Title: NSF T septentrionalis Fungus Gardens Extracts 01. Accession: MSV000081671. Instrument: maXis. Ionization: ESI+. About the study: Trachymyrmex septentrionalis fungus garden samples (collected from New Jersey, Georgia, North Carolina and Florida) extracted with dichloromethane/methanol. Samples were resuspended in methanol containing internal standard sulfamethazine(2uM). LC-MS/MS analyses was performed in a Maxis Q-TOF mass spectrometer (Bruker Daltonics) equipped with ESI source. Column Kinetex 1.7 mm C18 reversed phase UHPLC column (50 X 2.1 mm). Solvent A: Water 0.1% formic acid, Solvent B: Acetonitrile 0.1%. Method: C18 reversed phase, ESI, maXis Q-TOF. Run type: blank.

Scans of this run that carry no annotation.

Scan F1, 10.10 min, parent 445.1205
mz I(rel)
359.032 1000
225.044 837
325.984 254
341.010 247
361.026 241
344.014 235
186.122 215
342.989 209
285.013 206
344.991 200
227.024 188
277.148 163
185.116 162
342.030 160
360.027 151
341.064 147
227.068 122
192.181 115
285.827 100
431.327 94
291.009 93
367.678 90

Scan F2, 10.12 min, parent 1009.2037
mz I(rel)
1007.204 1000
1009.215 485
355.068 167
360.040 142
282.054 137
356.064 124
357.039 117
415.046 105
475.007 105
860.391 99
359.021 97
944.792 94
345.992 90
799.003 88
361.026 85
431.108 82
491.065 81
834.039 80
417.031 79
685.429 77
569.060 76
909.777 76

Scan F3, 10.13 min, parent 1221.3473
mz I(rel)
355.069 1000
371.102 780
429.090 683
356.072 481
445.119 396
430.089 368
299.063 313
359.030 299
372.102 261
357.067 245
431.084 232
373.095 192
446.125 186
360.030 164
447.115 164
297.081 147
239.094 133
503.114 128
281.052 109
285.007 106
416.034 93
221.083 77

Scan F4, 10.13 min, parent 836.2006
mz I(rel)
808.003 1000
355.070 829
299.072 382
223.065 336
357.077 301
300.057 282
341.020 281
809.002 266
225.055 260
490.059 258
359.028 247
418.996 244
344.983 234
475.010 214
491.050 212
239.094 207
417.039 199
420.995 196
191.057 183
415.037 183
494.018 183
175.150 175

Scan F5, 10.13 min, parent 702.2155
mz I(rel)
355.073 1000
359.031 624
285.016 296
223.062 268
356.068 259
371.103 257
341.015 245
429.086 236
299.066 217
227.043 199
300.070 184
318.786 177
404.400 177
301.071 165
373.082 162
326.267 152
287.076 144
358.065 129
399.286 122
354.833 116
207.137 113
281.047 105

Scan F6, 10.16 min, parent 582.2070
mz I(rel)
237.080 1000
238.080 172
239.080 110
282.279 60
223.069 57
311.095 51

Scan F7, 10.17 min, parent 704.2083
mz I(rel)
355.070 1000
299.063 641
223.066 431
359.031 405
225.046 362
360.027 254
373.077 247
285.010 241
357.067 224
356.072 219
297.078 191
341.017 165
303.021 143
224.058 142
281.048 119
429.091 114
300.063 102
286.008 94
283.028 77
430.083 74
358.069 66
301.060 65

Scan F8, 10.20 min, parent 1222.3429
mz I(rel)
355.070 1000
429.088 900
371.101 873
356.069 433
299.063 433
372.104 342
359.027 340
445.124 321
430.090 280
373.092 253
357.067 223
446.121 193
431.088 161
503.109 158
297.082 139
374.091 136
239.095 133
281.053 111
301.055 110
504.108 86
300.064 84
447.119 82

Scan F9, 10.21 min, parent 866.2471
mz I(rel)
355.070 1000
299.063 901
356.073 443
237.079 315
430.087 244
357.055 217
224.065 193
226.040 186
359.025 171
429.083 168
209.100 155
223.084 145
835.577 145
300.060 134
415.036 115
503.107 115
805.590 114
558.166 108
284.817 106
504.105 106
563.515 106
584.182 106

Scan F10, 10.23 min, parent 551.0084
mz I(rel)
355.068 1000
441.465 965
509.982 720
385.459 685
369.291 664
471.019 622
291.124 608
294.234 553
505.228 553
424.983 545
374.088 538
511.216 525
534.413 510
296.260 503
424.752 503
423.464 482
548.420 468
324.267 462
515.973 455
545.951 434
453.972 420
548.587 420

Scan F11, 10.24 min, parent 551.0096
mz I(rel)
355.071 1000
423.465 1000
481.492 986
424.983 893
247.008 793
357.207 686
442.456 672
314.298 643
337.023 643
547.440 628
225.038 586
379.003 578
374.915 543
281.058 536
548.332 536
296.302 521
441.506 521
299.310 514
315.119 514
208.091 500
364.180 500
455.825 500

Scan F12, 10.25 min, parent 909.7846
mz I(rel)
909.792 1000
250.117 152
265.257 146
551.028 132
359.023 122
415.030 122
906.596 120
443.105 119
603.527 119
211.206 116
449.900 113
357.071 109
743.192 106
564.134 104
865.464 104
380.186 101
341.017 100
232.958 95
475.010 94
795.648 94
606.546 91
604.526 90

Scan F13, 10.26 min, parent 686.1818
mz I(rel)
299.063 1000
355.070 732
223.066 415
359.031 360
356.071 340
225.042 310
285.011 258
281.051 223
429.092 215
300.067 208
357.069 193
341.017 169
430.089 159
297.081 146
301.064 120
361.028 107
224.065 97
226.047 94
431.089 87
415.043 64
286.011 59
371.103 58

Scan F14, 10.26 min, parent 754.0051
mz I(rel)
711.958 1000
551.501 297
713.962 264
712.958 198
577.511 163
209.121 150
738.604 133
268.832 130
593.553 130
211.175 123
291.038 122
550.480 117
443.888 115
194.004 109
311.248 109
622.494 106
383.011 104
296.008 103
428.164 103
576.483 103
225.012 101
225.037 95

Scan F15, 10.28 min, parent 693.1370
mz I(rel)
691.138 1000
693.137 670
575.498 137
357.068 93
578.520 88
284.043 85
355.076 84
359.093 69
301.064 68
577.513 66
225.062 63
285.024 63
340.934 53
358.065 52
227.049 52
288.008 49
226.049 48
433.076 48
690.507 46
577.549 45
633.165 44
281.054 41

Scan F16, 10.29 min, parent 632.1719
mz I(rel)
357.069 1000
299.062 567
301.056 364
225.047 320
632.165 315
302.060 303
358.067 257
288.011 254
359.068 250
300.064 248
303.060 206
224.065 188
287.001 183
283.051 180
360.049 166
356.063 164
359.029 161
286.000 152
282.048 149
343.019 149
361.029 143
285.016 129

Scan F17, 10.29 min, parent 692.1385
mz I(rel)
692.139 1000
225.067 562
357.070 556
575.511 343
356.065 333
226.041 261
690.495 252
358.068 229
285.010 207
355.082 197
207.031 186
517.386 177
359.056 163
597.472 144
577.521 135
227.126 131
334.248 131
227.050 130
342.017 127
467.933 121
302.056 116
327.197 116

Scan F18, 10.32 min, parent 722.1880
mz I(rel)
357.068 1000
722.190 790
356.070 745
358.067 720
361.029 675
355.069 650
237.081 646
238.081 477
359.029 461
360.027 352
301.061 343
359.065 325
285.010 316
300.063 289
239.079 287
287.007 280
363.025 277
299.063 276
286.012 254
362.024 242
223.068 234
431.087 201

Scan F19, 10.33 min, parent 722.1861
mz I(rel)
722.189 1000
357.071 832
237.080 827
355.071 696
356.071 687
239.077 665
358.067 592
361.026 569
301.060 481
359.031 440
360.026 404
299.064 381
359.069 340
300.059 306
373.092 290
238.080 249
287.006 217
343.015 217
431.090 211
285.012 208
344.014 207
286.009 196

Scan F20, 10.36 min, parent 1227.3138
mz I(rel)
355.070 1000
371.101 905
430.090 721
356.071 671
357.070 599
372.101 593
373.098 580
431.085 569
429.088 489
299.061 487
358.066 433
447.118 377
445.120 339
359.027 300
432.091 275
301.060 267
374.099 233
360.029 226
1227.301 213
375.085 212
446.120 197
1225.298 192

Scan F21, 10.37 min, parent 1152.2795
mz I(rel)
355.073 1000
371.103 567
429.088 552
299.063 547
357.065 492
489.054 455
637.091 383
563.071 368
475.006 367
356.069 358
505.087 349
491.059 326
359.024 316
415.039 286
579.117 270
223.062 250
373.099 250
300.061 249
431.086 247
372.105 244
445.117 240
446.117 239

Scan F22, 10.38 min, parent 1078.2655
mz I(rel)
355.071 1000
415.039 686
371.099 559
429.091 555
357.061 438
359.034 389
416.039 367
300.061 362
223.066 313
356.073 293
490.057 289
431.088 286
489.056 281
417.031 245
358.056 235
445.119 235
372.099 227
299.059 226
563.074 219
430.093 200
432.072 185
373.101 177

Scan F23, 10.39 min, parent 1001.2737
mz I(rel)
355.070 1000
371.098 441
223.065 403
299.058 374
356.071 281
429.088 267
357.075 208
430.087 207
360.031 204
359.033 198
372.108 181
224.065 180
281.054 152
301.062 150
300.059 138
445.124 133
373.094 118
282.052 109
375.079 103
431.086 99
361.029 94
297.078 88

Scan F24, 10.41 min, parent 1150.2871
mz I(rel)
355.070 1000
429.094 582
371.095 553
299.059 418
356.073 403
373.082 317
563.078 277
489.052 235
549.019 234
359.031 199
223.064 185
298.078 175
564.081 171
637.096 170
285.016 167
357.067 166
430.090 163
360.036 159
507.082 151
415.038 149
474.998 134
445.115 132

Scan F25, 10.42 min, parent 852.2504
mz I(rel)
808.001 1000
355.069 719
356.069 276
359.029 275
299.062 259
809.006 175
429.086 148
357.071 145
371.100 134
285.008 122
300.063 107
360.031 105
223.063 91
373.081 81
430.091 78
341.019 73
239.092 70
281.049 65
810.014 63
343.021 53
361.029 52
415.034 52

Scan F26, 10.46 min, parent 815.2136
mz I(rel)
355.070 1000
299.061 959
239.095 556
359.030 552
285.010 319
356.070 300
281.051 264
357.071 249
415.037 239
225.043 209
416.036 175
300.062 148
344.975 137
341.021 135
221.083 126
360.033 126
373.079 120
301.059 112
400.984 107
429.087 104
240.096 97
303.021 95

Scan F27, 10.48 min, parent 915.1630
mz I(rel)
856.208 1000
855.214 800
857.205 675
858.206 317
859.206 127
911.802 111
860.204 96
355.076 71
301.058 68
477.009 59
227.048 57
475.000 55
386.046 54
418.991 54
535.976 54
359.046 52
564.092 52
361.114 51
300.062 49
858.026 49
357.065 48
820.366 47

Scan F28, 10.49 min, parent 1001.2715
mz I(rel)
355.071 1000
429.087 848
356.069 481
299.061 474
359.030 463
223.062 442
430.092 304
371.097 275
357.070 217
297.084 206
431.085 190
373.091 170
281.053 166
445.119 149
225.044 146
341.017 142
301.056 129
372.097 114
503.112 108
446.125 97
358.066 94
224.068 91

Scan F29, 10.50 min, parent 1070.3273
mz I(rel)
355.070 1000
429.091 337
371.101 326
356.071 296
359.027 251
430.090 176
297.080 156
299.060 152
445.119 152
360.028 141
415.039 127
341.019 116
281.051 111
855.208 107
225.042 101
431.080 93
373.084 92
285.008 91
357.064 81
223.063 74
372.100 72
239.098 59

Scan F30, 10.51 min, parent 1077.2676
mz I(rel)
355.069 1000
415.037 846
359.030 749
357.057 544
299.061 486
371.105 360
416.037 316
297.083 309
429.089 277
433.065 248
356.068 225
431.073 217
489.050 213
223.063 173
373.108 171
417.029 169
358.050 167
475.003 160
361.025 138
360.034 126
432.086 126
909.786 123

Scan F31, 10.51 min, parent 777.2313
mz I(rel)
693.992 1000
355.069 683
694.989 227
357.067 207
360.029 174
356.070 169
359.025 169
299.072 140
371.095 116
341.018 81
416.030 80
372.105 78
563.523 78
561.971 77
265.020 74
268.005 73
303.015 71
301.061 71
297.078 66
695.988 66
431.023 65
355.947 65

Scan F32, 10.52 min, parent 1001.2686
mz I(rel)
355.070 1000
429.090 691
299.063 567
356.072 414
223.064 389
371.102 276
359.029 251
430.087 241
225.045 215
431.082 201
300.062 188
357.066 168
297.081 167
373.084 122
281.054 108
224.065 104
341.022 95
301.059 94
372.107 86
361.027 78
285.011 71
343.014 71

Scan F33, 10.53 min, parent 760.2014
mz I(rel)
355.072 1000
356.068 243
299.061 207
359.027 166
341.013 124
357.062 120
373.081 118
358.073 116
429.080 97
239.098 88
285.001 83
281.052 77
664.365 76
359.067 74
415.035 71
223.065 68
227.131 66
288.003 65
633.516 63
361.038 62
693.993 62
342.014 61

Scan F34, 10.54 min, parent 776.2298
mz I(rel)
693.990 1000
355.070 334
299.063 274
359.021 187
356.077 141
372.106 121
285.003 100
373.087 100
360.031 88
297.079 81
300.063 78
415.044 78
357.058 72
430.093 71
371.101 69
239.096 68
225.045 59
341.009 59
281.054 55
467.378 54
695.003 52
223.069 51

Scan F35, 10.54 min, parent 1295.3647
mz I(rel)
355.070 1000
371.102 812
429.088 737
372.099 434
356.070 426
445.123 376
430.088 339
359.027 272
299.061 227
503.111 218
446.125 190
239.094 177
357.069 157
373.082 145
447.117 138
520.132 135
431.090 125
281.052 124
374.079 117
297.090 112
519.135 83
341.014 65

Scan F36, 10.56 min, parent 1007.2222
mz I(rel)
1005.215 1000
1007.227 653
356.067 326
223.062 324
357.067 252
432.087 240
355.068 222
361.028 212
431.099 207
358.072 179
299.060 177
359.031 147
359.064 136
301.058 124
429.083 124
447.120 120
430.090 117
373.096 107
981.006 95
433.090 90
417.042 86
300.068 84

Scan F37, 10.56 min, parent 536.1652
mz I(rel)
299.062 1000
281.052 321
344.977 234
300.064 231
415.035 200
301.060 163
326.965 151
239.095 105
282.052 88
225.044 76
345.979 76
283.044 71
341.018 69
223.065 64
359.029 59
346.972 56
360.027 50
221.085 48
355.072 46

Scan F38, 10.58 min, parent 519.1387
mz I(rel)
299.062 1000
281.051 305
300.062 236
225.043 195
326.969 164
344.979 134
283.035 128
282.053 101
359.032 100
301.059 83
267.002 59
327.967 56
302.061 54
239.092 48
223.068 47
355.069 46

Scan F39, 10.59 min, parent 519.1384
mz I(rel)
299.061 1000
281.052 451
344.976 312
300.062 273
225.044 161
326.963 114
345.979 107
283.029 94
301.064 82
359.029 82
239.095 54
415.035 53
360.033 51
282.053 50
324.982 42

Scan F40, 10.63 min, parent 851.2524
mz I(rel)
808.001 1000
355.071 392
808.999 193
299.067 166
223.064 162
356.068 136
359.031 125
225.045 106
429.087 87
371.100 82
300.063 82
239.096 75
357.066 71
360.031 61
373.075 60
297.087 55
430.091 52
285.005 46
301.062 45
415.035 45
808.101 41
809.988 41

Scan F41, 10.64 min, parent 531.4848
mz I(rel)
299.065 1000
531.487 469
281.054 227
345.000 225
225.045 166
415.034 157
203.052 138
239.095 136
288.967 133
355.778 124
359.029 120
227.021 116
339.185 114
362.196 109
282.289 107
326.969 107
196.861 102
340.126 98
461.252 98
325.207 92
514.490 92
283.029 78

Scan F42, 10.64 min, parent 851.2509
mz I(rel)
808.003 1000
355.069 315
359.026 228
809.000 183
356.069 170
299.062 140
285.017 91
357.074 83
371.103 72
430.088 58
415.034 51
360.032 48
300.061 45
239.097 41
341.015 41

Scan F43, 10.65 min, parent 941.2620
mz I(rel)
355.074 1000
429.087 711
237.078 649
299.064 368
357.071 285
430.089 281
361.028 273
341.015 261
469.372 205
282.049 203
431.085 200
615.393 169
358.069 168
314.082 163
267.013 162
493.082 160
208.988 159
371.113 156
883.766 137
446.079 133
301.078 131
503.111 131

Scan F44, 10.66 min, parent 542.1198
mz I(rel)
301.065 1000
542.123 687
302.061 443
300.061 231
418.028 221
303.052 214
299.061 210
282.057 179
207.033 162
347.973 149
268.028 134
285.016 134
346.976 134
261.175 133
203.023 130
362.040 118
327.973 115
286.038 111
345.979 106
319.010 104
402.954 102
196.025 92

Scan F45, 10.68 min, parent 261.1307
mz I(rel)
261.133 1000
185.043 112
191.890 73

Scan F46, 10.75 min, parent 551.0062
mz I(rel)
414.464 1000
299.060 912
371.101 872
433.954 816
312.257 808
329.217 760
370.913 720
355.073 704
305.141 696
415.033 664
423.450 632
204.111 592
227.067 576
534.466 544
322.075 536
223.061 520
373.079 472
413.872 456
299.089 440
463.300 432
466.140 400
514.571 264

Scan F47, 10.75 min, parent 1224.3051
mz I(rel)
355.072 1000
429.087 960
371.095 583
489.054 479
373.097 414
239.099 369
372.104 363
357.072 351
445.116 322
431.077 320
446.127 303
504.107 290
341.025 250
493.051 224
549.022 217
417.034 216
281.055 208
415.040 191
360.036 190
491.053 190
359.029 184
299.068 182

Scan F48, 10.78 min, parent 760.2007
mz I(rel)
355.070 1000
299.061 578
356.071 513
223.063 422
285.008 362
359.032 211
357.068 196
225.044 195
429.091 179
267.001 167
371.100 156
281.051 148
373.081 112
226.040 111
341.023 107
300.059 106
227.025 95
372.104 94
430.087 93
301.057 89
268.980 81
286.007 77

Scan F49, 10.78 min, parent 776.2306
mz I(rel)
355.068 1000
359.027 964
693.991 887
474.999 794
299.060 681
239.095 676
478.960 364
225.046 363
223.065 269
460.950 255
357.068 249
373.083 236
476.011 233
415.038 225
493.013 209
429.089 200
565.068 197
371.102 194
356.072 182
209.008 177
285.007 176
281.050 175

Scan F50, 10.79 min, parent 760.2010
mz I(rel)
355.071 1000
299.061 704
356.069 377
223.064 301
359.029 238
285.009 223
225.042 206
429.089 170
371.099 169
281.052 155
357.068 147
373.079 145
300.065 137
301.059 86
224.066 76
341.021 61
297.082 59
227.024 58
430.087 55
286.014 54
303.017 50
267.005 44

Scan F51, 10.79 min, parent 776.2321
mz I(rel)
359.028 1000
239.097 997
693.996 784
355.067 641
299.061 545
356.077 526
475.004 457
225.044 400
221.083 398
223.064 335
360.028 309
429.097 256
478.967 233
285.009 232
461.947 216
477.002 210
550.028 210
300.067 203
301.056 193
361.046 190
460.952 190
297.099 174

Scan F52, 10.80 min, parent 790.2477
mz I(rel)
355.070 1000
237.079 561
359.028 466
299.062 390
356.070 290
429.090 224
371.102 172
285.010 167
357.068 158
360.029 146
341.019 132
238.081 123
430.091 107
281.051 100
223.064 99
300.064 97
415.035 85
373.082 76
361.026 74
225.043 69
372.105 67
301.060 66

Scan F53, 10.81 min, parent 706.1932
mz I(rel)
357.068 1000
356.071 950
301.063 765
706.194 737
299.061 575
361.025 566
355.071 512
358.068 493
223.065 434
300.061 415
359.066 405
360.028 376
359.029 337
225.064 329
362.026 301
285.011 281
343.016 254
303.023 252
375.080 241
281.049 235
283.044 219
342.013 217

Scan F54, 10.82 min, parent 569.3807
mz I(rel)
569.384 1000
457.254 594
233.959 213
345.133 205
565.747 173
475.264 147
235.067 120
225.035 118
316.298 108
327.114 105
455.237 102
567.644 95
552.293 81
411.213 69
459.267 68
566.619 47

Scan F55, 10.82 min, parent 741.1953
mz I(rel)
299.060 1000
359.029 607
415.039 327
301.068 272
569.382 244
344.977 226
326.964 212
281.052 184
225.040 174
221.086 164
239.096 162
285.005 155
360.032 153
570.379 144
355.074 134
300.066 125
267.005 120
341.014 108
571.384 102
416.031 96
345.982 92
227.031 92

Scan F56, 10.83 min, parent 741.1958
mz I(rel)
299.062 1000
359.030 675
360.030 552
281.053 443
225.041 437
300.066 381
361.025 374
301.056 294
285.009 277
355.072 256
417.032 251
240.099 223
283.049 194
239.091 175
356.084 171
326.983 168
269.972 165
342.015 157
687.635 136
310.311 129
569.423 126
343.009 122

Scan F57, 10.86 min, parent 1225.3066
mz I(rel)
429.087 1000
355.068 944
489.055 717
359.032 630
431.077 556
372.108 512
357.063 418
239.095 382
446.119 347
373.091 337
300.065 291
505.096 281
549.013 269
563.086 261
581.094 247
785.123 243
356.075 239
299.063 233
371.105 229
637.097 229
279.072 221
655.119 221

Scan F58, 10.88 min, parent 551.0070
mz I(rel)
355.069 1000
549.360 643
273.046 609
528.979 543
263.238 524
264.049 524
285.010 524
508.004 457
535.536 444
305.130 437
324.149 424
471.214 371
299.057 364
488.477 358
549.292 344
548.332 338
367.449 318
406.134 298
468.210 278
489.475 258
436.872 232
546.532 212

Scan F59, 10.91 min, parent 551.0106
mz I(rel)
355.079 1000
441.476 682
336.188 641
482.995 565
431.493 488
307.929 430
373.087 430
243.129 424
549.443 424
317.002 400
194.011 394
535.324 383
548.510 359
261.111 347
363.179 347
261.142 341
285.009 341
287.146 330
547.482 282
429.955 271
337.269 247
484.286 241

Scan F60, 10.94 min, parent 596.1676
mz I(rel)
355.069 1000
285.008 591
299.061 497
266.999 371
356.068 369
400.991 312
221.080 267
415.040 203
418.997 192
344.978 180
401.992 131
310.319 129
373.083 114
239.095 111
357.098 103
326.971 99
286.008 90
245.194 88
357.060 82
419.996 81
300.063 78
223.082 75
